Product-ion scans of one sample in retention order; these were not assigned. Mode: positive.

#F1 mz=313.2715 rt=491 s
abundant: 95.081,105.028,149.056. less abundant: 79.053,81.064,89.052,93.064,109.097,111.079. low abundance: 294.159.

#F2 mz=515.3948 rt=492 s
abundant: 231.140,350.255,350.759. less abundant: 112.023,223.045,331.216,351.258,387.238,405.250,513.352.

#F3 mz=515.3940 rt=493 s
abundant: 112.025,231.140,350.255,350.759. less abundant: 223.040,241.057,351.262,387.248,399.279,405.250.

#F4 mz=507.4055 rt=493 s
abundant: 207.067,223.152,342.264,371.263,505.350. less abundant: 177.108,208.071,283.175,341.306,342.178.

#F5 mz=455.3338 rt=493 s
abundant: 455.334. less abundant: 233.151,257.227,439.352,453.322. low abundance: 82.066,121.097,129.056,247.162,273.217.

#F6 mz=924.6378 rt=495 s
abundant: 907.612,922.010. less abundant: 229.213,395.367,591.307,908.613,923.013. low abundance: 396.366,592.323,909.620.

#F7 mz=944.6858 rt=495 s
abundant: 353.264,613.405,614.408. less abundant: 354.265,411.364,615.417,631.414. low abundance: 616.421.

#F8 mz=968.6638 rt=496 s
abundant: 951.638,952.643. less abundant: 141.174,177.109,373.209,411.357,503.300,547.329,617.367,953.643.

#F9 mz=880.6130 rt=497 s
abundant: 863.582,864.581. less abundant: 89.055,177.115,229.214,273.236,459.266,623.456,865.586,877.577.

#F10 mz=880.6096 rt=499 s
abundant: 863.584,864.583. less abundant: 133.081,141.160,184.069,273.240,415.238,503.295,865.587,878.560.

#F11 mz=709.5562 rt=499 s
abundant: 353.264,379.279. less abundant: 354.266,380.283. low abundance: 381.284.

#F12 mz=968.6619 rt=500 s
abundant: 379.280,613.404,615.423,951.636,952.639. less abundant: 177.106,380.285,495.252,614.405,953.654.

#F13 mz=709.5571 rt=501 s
abundant: 353.264,379.279. less abundant: 354.268,380.283. low abundance: 355.270.

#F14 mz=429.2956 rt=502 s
abundant: 120.078,166.079. less abundant: 96.084,121.082,167.020,167.087,213.163,341.312,381.314,427.327.

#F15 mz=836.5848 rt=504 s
abundant: 379.283,477.330,479.343,819.559,820.564. less abundant: 273.242,365.135,478.335,480.354,495.264.

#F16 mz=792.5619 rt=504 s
abundant: 184.070,337.102,438.294,775.531,776.544. less abundant: 141.164,273.240,365.128,415.245,789.484.

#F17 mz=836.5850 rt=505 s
abundant: 477.333,478.332,479.344,495.250,819.559,820.559. less abundant: 229.215,273.239,365.135,379.281.

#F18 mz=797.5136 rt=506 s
abundant: 797.515. less abundant: 184.069,445.318,455.327. low abundance: 337.100,357.230,401.288,438.295,489.331,495.245.

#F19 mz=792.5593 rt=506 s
abundant: 184.070,337.101,775.535,776.530. less abundant: 229.212,438.293,449.302,459.278,477.336,635.366.

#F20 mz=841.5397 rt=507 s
abundant: 841.542. less abundant: 379.279,485.365,820.563. low abundance: 323.086,483.329,485.321,495.252,601.309,822.557.

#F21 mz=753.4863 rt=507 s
abundant: 753.488. less abundant: 177.027,323.081,337.098,339.288,340.289,401.284,445.312. low abundance: 751.475,751.513.

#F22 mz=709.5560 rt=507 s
abundant: 353.264,365.134,379.279. less abundant: 349.268,350.274,354.270,365.264,366.136,380.281,528.424.

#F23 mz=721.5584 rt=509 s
abundant: 365.134,365.264,379.279. less abundant: 366.134,366.269,367.280,380.280. low abundance: 363.281.

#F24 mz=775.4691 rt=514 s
abundant: 775.472. less abundant: 184.071,419.308,773.474. low abundance: 155.101,291.195,337.104,416.309,419.279,463.317.

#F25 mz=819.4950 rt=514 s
abundant: 819.493. less abundant: 184.070,365.133,366.141,481.277. low abundance: 359.192,461.322,476.328,817.502,817.590.

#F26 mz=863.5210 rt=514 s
abundant: 863.521. less abundant: 379.277,419.311,460.345,510.313,861.545. low abundance: 133.084,255.229,860.554,861.491.

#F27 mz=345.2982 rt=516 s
abundant: 105.029,163.073. less abundant: 106.033,135.098,164.075,189.067,220.174,230.131,283.271,285.163.

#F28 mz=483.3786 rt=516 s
abundant: 481.280,483.378. less abundant: 205.100,337.103,411.328,425.208,463.315. low abundance: 109.098,154.085,177.115.

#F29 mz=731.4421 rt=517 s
abundant: 731.443. less abundant: 184.069,337.103,338.106,379.274,556.455,729.432. low abundance: 125.090,165.084,261.151.

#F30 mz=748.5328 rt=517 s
abundant: 184.068,337.101,365.138,435.212,436.217,731.506,732.513. less abundant: 117.085,273.240,745.465.

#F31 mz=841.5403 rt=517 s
abundant: 841.539. less abundant: 133.079,184.069,379.279,481.275,483.376,601.320,820.549,821.555,839.511.

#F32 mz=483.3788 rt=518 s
abundant: 483.381. less abundant: 138.093,154.087,157.097,191.105,307.277,425.206,466.337,481.270,481.351.

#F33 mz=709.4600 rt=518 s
abundant: 365.134,709.460. less abundant: 184.071,279.056,323.082,337.102,357.258,366.138,396.241,401.285.

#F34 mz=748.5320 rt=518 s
abundant: 184.070,337.103,338.104,365.132,415.240,435.217,731.506,732.512,745.461. less abundant: 746.459.

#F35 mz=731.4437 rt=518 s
abundant: 731.444. less abundant: 184.072,337.100,365.135,729.483. low abundance: 177.109,338.104,339.286,347.248,556.454.

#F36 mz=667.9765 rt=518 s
abundant: 117.087,283.259,325.197,365.133,665.435,666.443. less abundant: 175.128,186.120,337.102,366.134.

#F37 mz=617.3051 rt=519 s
abundant: 269.135,315.093,617.303. less abundant: 179.063,259.031,333.104,389.167,543.223,561.247,615.443.

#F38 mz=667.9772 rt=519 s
abundant: 175.128,233.173,365.135,665.435,666.437. less abundant: 117.088,283.259,291.211,325.201,389.250.

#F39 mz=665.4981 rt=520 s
abundant: 117.087,175.129,233.173,337.100,338.109,365.134. less abundant: 325.200,389.250,663.411,663.454.

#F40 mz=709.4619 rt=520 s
abundant: 365.135,366.138,709.461. less abundant: 279.056,337.108,338.108,367.142,395.236,401.283,445.314.

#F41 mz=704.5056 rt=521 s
abundant: 184.069,365.134. less abundant: 231.060,337.104,366.139,563.511,687.480,688.491,701.449,702.475.

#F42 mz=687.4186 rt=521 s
abundant: 365.134,687.417. less abundant: 347.255,366.137,685.481. low abundance: 203.141,266.160,337.100,364.231,685.409.

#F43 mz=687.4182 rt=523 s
abundant: 365.133,687.418. less abundant: 337.105,347.252,366.135,685.465. low abundance: 154.082,337.232,391.252,425.334.

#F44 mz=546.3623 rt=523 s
abundant: 223.057,251.052,269.062. less abundant: 177.052,179.068,207.062,241.068,252.056,279.121,325.126.

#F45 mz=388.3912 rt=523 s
abundant: 91.050,296.328,388.391. less abundant: 92.055,297.331.

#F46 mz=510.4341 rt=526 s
abundant: 81.066,105.066,133.079,137.093,149.131,151.108,177.110,283.172,381.263,411.258.

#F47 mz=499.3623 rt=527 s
abundant: 499.360. less abundant: 261.107,497.367. low abundance: 124.085,143.004,181.080,237.157,271.116,284.275,365.271.

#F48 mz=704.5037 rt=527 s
abundant: 184.071,365.135,687.479,701.479. less abundant: 117.085,185.074,337.102,366.133,563.501,702.477.

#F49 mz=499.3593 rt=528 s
abundant: 499.360. less abundant: 95.082,101.059,109.064,123.112,166.091,185.134,261.106,465.361,497.377.

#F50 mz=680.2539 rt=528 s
abundant: 337.102,365.133,366.137. less abundant: 338.104. low abundance: 367.135.

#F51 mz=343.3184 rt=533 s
abundant: 105.029,163.073. less abundant: 97.096,106.038,108.086,111.071,121.099,125.056,125.094,265.258.

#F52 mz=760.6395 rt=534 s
abundant: 184.070,418.328. less abundant: 185.074,365.134,365.300,419.331,420.332. low abundance: 166.084,366.304,401.293.

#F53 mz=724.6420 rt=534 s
abundant: 132.099,365.300,366.306,396.348. less abundant: 86.092,337.101,365.139,381.291,397.345,721.375.

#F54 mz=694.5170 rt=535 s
abundant: 117.087,157.119,175.128,233.174,291.217,337.101,338.099,351.281,365.135,365.301.

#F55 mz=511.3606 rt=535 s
abundant: 511.355. less abundant: 121.095,231.059,493.321,509.343. low abundance: 107.084,119.084,169.029,451.313,453.329.

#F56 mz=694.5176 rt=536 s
abundant: 337.102,365.134. less abundant: 115.071,117.087,175.130,233.170,291.211,302.204,338.107,339.280.

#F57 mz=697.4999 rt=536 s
abundant: 233.172,337.100,338.107. less abundant: 117.086,157.119,175.131,291.216,447.286,563.377,694.414.

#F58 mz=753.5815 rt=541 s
abundant: 381.294,393.296,395.275,396.280. less abundant: 239.147,337.101,365.299,366.302,394.301,751.494.

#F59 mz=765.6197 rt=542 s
abundant: 381.295,407.311. less abundant: 184.071,382.299,408.316. low abundance: 185.077,379.314,449.229.

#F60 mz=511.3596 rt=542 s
abundant: 511.358. less abundant: 124.995,143.004,200.121,231.057,261.214,337.267,371.145,467.373,509.352.

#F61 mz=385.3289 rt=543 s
abundant: 91.049,296.327. low abundance: 121.099.

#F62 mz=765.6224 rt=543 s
abundant: 381.296,407.311. less abundant: 184.072,382.301,408.315. low abundance: 283.263,409.312.

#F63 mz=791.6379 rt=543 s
abundant: 184.070,407.311. less abundant: 283.177,309.278,365.133,408.311,789.481. low abundance: 381.300,435.302,465.378.

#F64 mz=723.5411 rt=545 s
abundant: 117.088,365.134,721.376. less abundant: 175.129,233.173,291.216,365.305,366.140,553.425,721.433.

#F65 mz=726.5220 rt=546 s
abundant: 117.087,133.085,175.131,233.170,291.216,365.137,366.140,407.302,425.317,723.480.

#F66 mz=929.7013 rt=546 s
abundant: 381.291,571.395,572.399. less abundant: 411.360,479.348,487.291,495.365,571.477,927.592,927.712.

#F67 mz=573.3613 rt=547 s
abundant: 257.027. less abundant: 165.015,167.028,171.026,183.027,211.018,239.016,258.027,365.134,571.392.

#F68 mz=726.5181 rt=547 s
abundant: 117.087,157.117,175.130,233.172,365.133,389.246,723.385,723.470,726.519. less abundant: 291.214.

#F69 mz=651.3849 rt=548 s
abundant: 278.988,337.102. less abundant: 207.007,232.980,250.995,335.059,338.105,339.111. low abundance: 296.997.

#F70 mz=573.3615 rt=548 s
abundant: 171.026,211.021,239.014,257.025. less abundant: 183.026,243.011,258.036,261.019,337.101,571.403.

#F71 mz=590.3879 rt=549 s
abundant: 257.027. less abundant: 183.024,211.020,239.015,258.031. low abundance: 165.017,275.037,313.090.

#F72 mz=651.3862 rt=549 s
abundant: 278.986,337.102,338.106. less abundant: 207.000,263.063,296.996,335.049,339.104,353.062,409.123.

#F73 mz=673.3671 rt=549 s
abundant: 407.203,673.365. less abundant: 251.125,279.119,323.076,408.202,409.205,487.185,617.302,671.471.

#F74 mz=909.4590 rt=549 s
abundant: 595.344,596.340. less abundant: 177.108,265.110,337.096,435.349,481.368,593.319,907.554,907.635.

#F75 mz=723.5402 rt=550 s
abundant: 117.087,175.129,233.172,291.214,337.103,389.249,465.341,542.433,721.376. less abundant: 186.121.

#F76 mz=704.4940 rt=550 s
abundant: 365.134,540.461,541.466,542.438. less abundant: 158.078,184.070,522.448,524.427,543.445,701.429.

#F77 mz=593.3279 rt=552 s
abundant: 199.132,239.018,257.024,258.032,537.262,539.281,591.413,593.323. less abundant: 259.034,538.261.

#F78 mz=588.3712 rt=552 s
abundant: 209.004,237.001,239.017,255.010,257.026. less abundant: 211.018,223.025,227.013,339.152,367.139.

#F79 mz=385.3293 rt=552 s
abundant: 91.050,296.329.

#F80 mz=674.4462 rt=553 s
abundant: 277.067,279.126,305.065,306.069,323.073,333.129,365.134,379.135,407.200,435.200.

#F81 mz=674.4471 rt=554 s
abundant: 277.068,279.120,305.064,323.073,337.102,379.138,435.205. less abundant: 295.077,365.140,509.273.

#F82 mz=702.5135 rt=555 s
abundant: 363.283,540.460. less abundant: 175.128,184.071,337.106,364.290,365.134,377.325,541.466,542.445.

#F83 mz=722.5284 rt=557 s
abundant: 115.070,117.087,133.081,157.121,175.132,233.175,291.214,337.104,563.387,719.409.

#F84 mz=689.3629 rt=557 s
abundant: 479.261,497.269,545.300,687.422,687.483,689.361. less abundant: 197.007,309.270,489.238,633.293.

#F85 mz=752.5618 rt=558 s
abundant: 117.088,157.116,175.128,184.070,233.171,291.213,337.104,447.298,465.338,752.559.

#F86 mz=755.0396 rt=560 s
abundant: 117.087,157.118,175.130,233.172,337.100,349.258,407.298,560.499. less abundant: 389.246,722.550.

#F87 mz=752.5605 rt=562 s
abundant: 117.086,157.120,175.129,215.142,233.173,273.186,291.213,389.246,407.298,447.298.

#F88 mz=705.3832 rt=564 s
abundant: 184.070,365.134,703.489,705.383. less abundant: 145.097,291.191,323.074,337.104,361.161,649.317.

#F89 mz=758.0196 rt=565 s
abundant: 117.088,175.130,184.070,233.173,560.505,755.544,758.019. less abundant: 447.289,505.331,563.371.

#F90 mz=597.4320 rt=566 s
abundant: 453.314,597.432. less abundant: 121.097,217.192,233.222,265.250,297.278,311.288,454.317,595.424.

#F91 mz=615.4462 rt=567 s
abundant: 615.442. less abundant: 109.097,189.122,209.079,227.129,261.131,321.245,613.382,613.454,613.501.

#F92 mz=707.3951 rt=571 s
abundant: 707.396. less abundant: 365.134,366.138,577.263,651.333,652.336. low abundance: 133.081,295.004,313.015,705.379.

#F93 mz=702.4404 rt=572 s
abundant: 295.005,313.017. less abundant: 223.020,249.001,267.012,276.995,296.011,314.022,369.078,425.141.

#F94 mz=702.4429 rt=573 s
abundant: 295.006,313.014,369.082. less abundant: 223.022,249.000,257.028,267.011,296.008,311.002,702.444.

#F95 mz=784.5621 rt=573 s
abundant: 117.086,157.117,175.130,184.070,233.170,365.136,443.275,447.294,505.333,782.570.

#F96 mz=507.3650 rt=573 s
abundant: 507.369. less abundant: 94.072,139.076,145.095,163.073,195.098,251.122,313.277,357.319,505.348.

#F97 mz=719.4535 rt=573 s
abundant: 264.998,283.006,283.261,292.993,333.033,367.138,423.198,531.369,667.327,717.489.

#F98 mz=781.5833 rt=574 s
abundant: 157.119,175.131,233.173,291.210,407.298,523.387,779.452,779.547. less abundant: 117.087,425.308.

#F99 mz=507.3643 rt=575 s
abundant: 507.365. less abundant: 147.100,155.156,177.084,195.095,249.150,313.271,434.344,505.338,505.383.

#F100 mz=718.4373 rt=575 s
abundant: 255.011,283.012,283.258,333.039,339.068,367.136,423.208,525.274,715.460,715.507.

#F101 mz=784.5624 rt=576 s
abundant: 117.086,175.130,184.069,186.123,233.173,291.214,389.247,505.334,782.566,784.562.

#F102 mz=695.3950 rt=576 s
abundant: 695.398. less abundant: 521.287,593.322,621.322,693.381,693.453,693.489,693.569. low abundance: 419.202,594.336.

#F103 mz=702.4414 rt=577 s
abundant: 295.006,297.022,313.018,315.032. less abundant: 223.023,249.000,267.013,369.081,371.095,427.159.

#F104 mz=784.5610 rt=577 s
abundant: 117.088,157.119,175.130,184.068,186.122,233.173,291.214,447.291,563.376,782.570.

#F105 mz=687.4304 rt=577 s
abundant: 297.021,315.032. less abundant: 225.036,251.017,295.003,298.025,301.012,355.257,685.507,687.426.

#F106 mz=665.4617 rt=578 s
abundant: 355.260,663.404,663.477,665.462. less abundant: 155.101,365.129,409.219,505.346,599.434,663.529.

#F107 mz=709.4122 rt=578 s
abundant: 709.411. less abundant: 653.350,707.397. low abundance: 297.021,315.033,365.137,579.275,580.276,651.333,654.352.

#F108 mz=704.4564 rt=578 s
abundant: 297.022,315.032. less abundant: 225.037,249.000,295.007,298.026,313.016,316.039,371.096,427.157.

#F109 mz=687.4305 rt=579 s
abundant: 297.022,315.033. less abundant: 207.028,211.021,225.038,251.016,269.028,298.026,301.017,316.034.

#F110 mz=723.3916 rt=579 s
abundant: 723.392. less abundant: 283.262,611.267,667.326,668.331,721.414. low abundance: 175.129,333.034,337.098,679.463.

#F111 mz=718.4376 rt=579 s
abundant: 283.261,323.145,423.200,424.202,497.273. less abundant: 117.087,239.089,267.083,295.154,367.136.

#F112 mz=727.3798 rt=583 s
abundant: 337.102,338.104,724.392. less abundant: 413.264,667.328,723.389,725.401,725.503,725.584,725.826.

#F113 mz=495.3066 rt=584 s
abundant: 495.305. less abundant: 93.051,105.065,107.080,117.065,121.094,145.099,187.143,335.265,493.345.

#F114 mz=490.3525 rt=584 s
abundant: 149.056,233.109,307.260,308.265. less abundant: 105.028,133.097,143.104,165.093,235.127,488.357.

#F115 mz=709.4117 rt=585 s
abundant: 709.410. less abundant: 337.101,365.134,366.136,653.349,654.354,707.479. low abundance: 315.030,317.031,579.291.

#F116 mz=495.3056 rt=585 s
abundant: 495.302. less abundant: 94.073,99.074,111.043,143.103,154.117,177.087,197.150,216.113,493.384.

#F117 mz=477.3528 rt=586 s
abundant: 477.351. less abundant: 97.101,123.111,125.090,150.060,291.104,415.349,475.284,475.380. low abundance: 113.053.

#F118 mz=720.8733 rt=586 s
abundant: 175.131,233.171,283.260,497.264,505.330,563.371,621.319,679.464. less abundant: 337.097,447.300.

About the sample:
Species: Homo sapiens
Instrument: maXis
Study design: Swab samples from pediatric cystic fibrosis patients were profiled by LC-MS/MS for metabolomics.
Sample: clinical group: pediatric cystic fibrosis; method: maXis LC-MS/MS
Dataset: Pediatric CF samples
